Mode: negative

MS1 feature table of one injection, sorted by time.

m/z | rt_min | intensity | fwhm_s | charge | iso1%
201.860 | 12.23 | 8.1e0 | 4 | - | -
697.477 | 12.23 | 6.1e0 | 9 | - | -
114.940 | 12.24 | 2.0e1 | 13 | - | -
176.871 | 12.24 | 1.0e1 | 3 | - | -
136.896 | 12.24 | 9.1e0 | 4 | - | -
178.985 | 12.24 | 8.1e0 | 5 | - | -
134.896 | 12.24 | 2.6e1 | 10 | - | -
146.939 | 12.25 | 2.0e1 | 7 | - | -
112.988 | 12.25 | 1.4e1 | 5 | - | -
198.866 | 12.25 | 8.1e0 | 4 | - | -
189.869 | 12.26 | 6.5e0 | 3 | - | -
102.952 | 12.27 | 2.9e1 | 6 | - | -
183.018 | 12.27 | 1.4e1 | 16 | - | -
685.492 | 12.28 | 1.2e1 | 5 | - | -
104.931 | 12.28 | 7.1e0 | 3 | - | -
129.946 | 12.28 | 5.5e0 | 3 | - | -
311.172 | 12.29 | 2.8e1 | 6 | - | -
485.280 | 12.30 | 2.0e1 | 6 | - | -
126.931 | 12.30 | 9.1e0 | 4 | - | -
216.859 | 12.30 | 9.6e0 | 3 | - | -
178.979 | 12.34 | 9.1e0 | 5 | - | -
118.994 | 12.35 | 1.5e1 | 5 | - | -
128.935 | 12.35 | 7.1e0 | 6 | - | -
134.900 | 12.36 | 2.4e1 | 8 | - | -
198.864 | 12.36 | 6.1e0 | 4 | - | -
103.923 | 12.37 | 1.1e1 | 6 | - | -
129.933 | 12.37 | 8.1e0 | 5 | - | -
290.787 | 12.37 | 6.1e0 | 4 | - | -
117.928 | 12.39 | 3.8e1 | 6 | - | -
173.872 | 12.39 | 1.5e1 | 4 | - | -
144.926 | 12.40 | 4.6e1 | 36 | - | -
405.278 | 12.41 | 7.0e0 | 7 | - | -
171.936 | 12.41 | 6.1e0 | 3 | - | -
187.986 | 12.41 | 6.1e0 | 3 | - | -
118.936 | 12.42 | 1.0e1 | 3 | - | -
102.949 | 12.43 | 2.3e1 | 7 | - | -
101.940 | 12.43 | 1.2e1 | 5 | - | -
174.870 | 12.44 | 2.3e1 | 6 | - | -
199.856 | 12.44 | 2.2e1 | 5 | - | -
274.800 | 12.44 | 7.1e0 | 5 | - | -
206.981 | 12.45 | 2.2e1 | 3 | - | -
113.925 | 12.46 | 7.0e0 | 4 | - | -
273.796 | 12.46 | 1.1e1 | 4 | - | -
128.935 | 12.46 | 6.1e0 | 4 | - | -
171.880 | 12.46 | 6.1e0 | 4 | - | -
125.932 | 12.47 | 4.3e1 | 57 | - | -
114.938 | 12.47 | 2.4e1 | 11 | - | -
101.930 | 12.47 | 1.0e1 | 3 | - | -
172.869 | 12.48 | 1.7e1 | 6 | - | -
162.986 | 12.48 | 1.4e1 | 10 | - | -
145.934 | 12.49 | 1.4e1 | 5 | - | -
125.882 | 12.49 | 5.5e0 | 9 | - | -
199.861 | 12.51 | 2.3e1 | 5 | - | -
118.997 | 12.51 | 6.1e0 | 4 | - | -
262.865 | 12.51 | 5.6e0 | 5 | - | -
190.930 | 12.52 | 7.1e0 | 6 | - | -
445.231 | 12.54 | 1.8e1 | 9 | - | -
123.904 | 12.54 | 8.3e0 | 7 | - | -
146.939 | 12.55 | 1.6e1 | 8 | - | -
476.205 | 12.55 | 1.0e1 | 4 | - | -
102.949 | 12.56 | 2.6e1 | 4 | - | -
200.865 | 12.56 | 1.7e1 | 6 | - | -
113.930 | 12.56 | 1.0e1 | 7 | - | -
160.914 | 12.56 | 9.1e0 | 4 | - | -
272.798 | 12.57 | 1.5e1 | 3 | - | -
136.895 | 12.59 | 8.1e0 | 4 | - | -
173.881 | 12.61 | 1.3e1 | 7 | - | -
593.168 | 12.61 | 7.1e0 | 5 | - | -
136.899 | 12.62 | 8.1e0 | 3 | - | -
312.179 | 12.63 | 1.4e1 | 5 | - | -
183.014 | 12.63 | 1.2e1 | 4 | - | -
112.992 | 12.63 | 8.5e0 | 2 | - | -
175.877 | 12.66 | 7.1e0 | 4 | - | -
199.855 | 12.67 | 2.8e1 | 9 | - | -
445.242 | 12.67 | 2.1e1 | 10 | - | -
685.478 | 12.68 | 1.4e1 | 7 | - | -
123.907 | 12.69 | 8.1e0 | 3 | - | -
485.282 | 12.70 | 4.3e1 | 5 | 1 | 33
187.853 | 12.70 | 9.9e0 | 4 | - | -
188.866 | 12.70 | 6.1e0 | 5 | - | -
102.949 | 12.72 | 2.6e1 | 4 | - | -
200.861 | 12.72 | 2.2e1 | 6 | - | -
378.784 | 12.72 | 8.1e0 | 3 | - | -
128.931 | 12.73 | 8.1e0 | 11 | - | -
197.855 | 12.73 | 5.1e0 | 5 | - | -
117.931 | 12.73 | 5.0e1 | 67 | - | -
270.882 | 12.74 | 8.1e0 | 3 | - | -
312.174 | 12.75 | 1.4e1 | 4 | - | -
162.988 | 12.75 | 9.1e0 | 4 | - | -
201.856 | 12.75 | 5.1e0 | 5 | - | -
272.798 | 12.76 | 1.8e1 | 8 | - | -
145.932 | 12.77 | 1.6e1 | 19 | - | -
117.933 | 12.78 | 3.7e1 | 5 | - | -
183.016 | 12.78 | 1.2e1 | 10 | - | -
101.936 | 12.79 | 2.2e1 | 13 | - | -
593.182 | 12.79 | 7.1e0 | 4 | - | -
144.926 | 12.79 | 3.8e1 | 12 | - | -
206.976 | 12.81 | 2.1e1 | 13 | - | -
272.802 | 12.82 | 1.7e1 | 5 | - | -
518.973 | 12.82 | 6.1e0 | 4 | - | -
102.953 | 12.83 | 2.5e1 | 7 | - | -
114.939 | 12.84 | 2.6e1 | 23 | - | -
118.997 | 12.84 | 6.1e0 | 6 | - | -
200.864 | 12.84 | 2.2e1 | 7 | - | -
451.334 | 12.84 | 8.7e0 | 2 | - | -
103.922 | 12.85 | 1.0e1 | 8 | - | -
126.930 | 12.85 | 6.1e0 | 6 | - | -
198.862 | 12.86 | 8.1e0 | 3 | - | -
113.927 | 12.87 | 1.1e1 | 8 | - | -
112.991 | 12.87 | 1.0e1 | 4 | - | -
250.153 | 12.88 | 9.1e0 | 4 | - | -
279.166 | 12.89 | 9.1e0 | 4 | - | -
102.947 | 12.90 | 1.9e1 | 2 | - | -
697.463 | 12.90 | 6.1e0 | 4 | - | -
311.175 | 12.91 | 6.4e1 | 32 | - | -
117.933 | 12.91 | 4.2e1 | 9 | - | -
172.869 | 12.92 | 2.2e1 | 10 | - | -
216.855 | 12.92 | 1.6e1 | 5 | - | -
134.994 | 12.92 | 5.1e0 | 4 | - | -
102.952 | 12.93 | 2.9e1 | 9 | - | -
118.994 | 12.93 | 1.1e1 | 4 | - | -
127.932 | 12.95 | 9.9e0 | 5 | - | -
486.288 | 12.96 | 2.4e1 | 8 | - | -
118.931 | 12.96 | 1.4e1 | 2 | - | -
162.988 | 12.96 | 1.3e1 | 3 | - | -
445.255 | 12.96 | 8.1e0 | 3 | - | -
199.856 | 12.97 | 3.1e1 | 9 | - | -
134.899 | 12.97 | 2.3e1 | 18 | - | -
145.932 | 12.98 | 1.5e1 | 6 | - | -
736.502 | 12.98 | 7.1e0 | 4 | - | -
190.928 | 12.98 | 7.1e0 | 4 | - | -
102.947 | 12.99 | 2.6e1 | 5 | - | -
485.289 | 13.00 | 7.2e1 | 16 | - | -
206.985 | 13.00 | 1.1e1 | 5 | - | -
173.870 | 13.00 | 9.9e0 | 5 | - | -
465.337 | 13.01 | 1.1e1 | 5 | - | -
486.299 | 13.03 | 2.6e1 | 7 | - | -
113.934 | 13.04 | 1.6e1 | 3 | - | -
128.936 | 13.04 | 9.1e0 | 5 | - | -
485.293 | 13.06 | 6.3e1 | 5 | 1 | 47
173.878 | 13.06 | 9.1e0 | 4 | - | -
117.929 | 13.07 | 4.4e1 | 11 | - | -
309.184 | 13.07 | 1.6e1 | 3 | - | -
476.203 | 13.07 | 9.1e0 | 4 | - | -
134.992 | 13.08 | 1.0e1 | 3 | - | -
685.495 | 13.09 | 2.0e1 | 4 | - | -
187.854 | 13.09 | 7.9e0 | 4 | - | -
137.012 | 13.10 | 3.0e1 | 36 | - | -
299.262 | 13.10 | 2.8e1 | 3 | - | -
274.797 | 13.10 | 1.0e1 | 7 | - | -
113.934 | 13.10 | 1.0e1 | 6 | - | -
344.872 | 13.10 | 9.1e0 | 4 | - | -
118.998 | 13.10 | 5.1e0 | 6 | - | -
838.500 | 13.11 | 8.1e0 | 3 | - | -
217.869 | 13.11 | 6.2e0 | 5 | - | -
200.868 | 13.12 | 1.9e1 | 3 | - | -
206.977 | 13.12 | 1.7e1 | 11 | - | -
127.940 | 13.12 | 9.2e0 | 4 | - | -
178.983 | 13.13 | 1.1e1 | 4 | - | -
183.865 | 13.15 | 7.1e0 | 6 | - | -
476.193 | 13.17 | 6.1e0 | 5 | - | -
168.989 | 13.17 | 5.8e0 | 5 | - | -
146.936 | 13.18 | 1.2e1 | 5 | - | -
103.924 | 13.18 | 6.1e0 | 2 | - | -
118.932 | 13.19 | 1.6e1 | 10 | - | -
136.894 | 13.19 | 1.3e1 | 12 | - | -
173.884 | 13.19 | 7.1e0 | 6 | - | -
216.861 | 13.20 | 1.7e1 | 3 | - | -
101.944 | 13.20 | 1.6e1 | 3 | - | -
429.805 | 13.20 | 7.1e0 | 3 | - | -
311.176 | 13.21 | 4.1e1 | 5 | - | -
199.855 | 13.21 | 3.3e1 | 11 | - | -
112.987 | 13.23 | 1.9e1 | 5 | - | -
101.934 | 13.23 | 1.5e1 | 4 | - | -
174.870 | 13.23 | 2.1e1 | 18 | - | -
486.295 | 13.25 | 3.9e1 | 3 | - | -
311.172 | 13.26 | 3.1e1 | 3 | - | -
101.940 | 13.28 | 1.6e1 | 5 | - | -
487.298 | 13.28 | 9.6e0 | 5 | - | -
637.153 | 13.28 | 7.1e0 | 4 | - | -
300.876 | 13.28 | 7.1e0 | 4 | - | -
128.925 | 13.28 | 6.1e0 | 4 | - | -
114.942 | 13.30 | 1.9e1 | 4 | - | -
126.935 | 13.30 | 6.1e0 | 11 | - | -
685.478 | 13.31 | 1.8e1 | 6 | - | -
273.795 | 13.31 | 7.1e0 | 4 | - | -
200.863 | 13.32 | 2.3e1 | 6 | - | -
178.981 | 13.33 | 6.1e0 | 10 | - | -
839.471 | 13.34 | 1.2e1 | 4 | - | -
102.937 | 13.34 | 2.5e1 | 9 | - | -
174.870 | 13.37 | 2.4e1 | 7 | - | -
283.798 | 13.39 | 9.1e0 | 4 | - | -
172.867 | 13.39 | 1.7e1 | 7 | - | -
113.928 | 13.39 | 1.1e1 | 11 | - | -
311.170 | 13.40 | 2.4e1 | 4 | - | -
837.475 | 13.42 | 2.1e1 | 4 | - | -
709.466 | 13.42 | 1.2e1 | 4 | - | -
685.494 | 13.43 | 2.3e1 | 11 | - | -
162.985 | 13.43 | 1.1e1 | 4 | - | -
299.269 | 13.43 | 1.0e1 | 3 | - | -
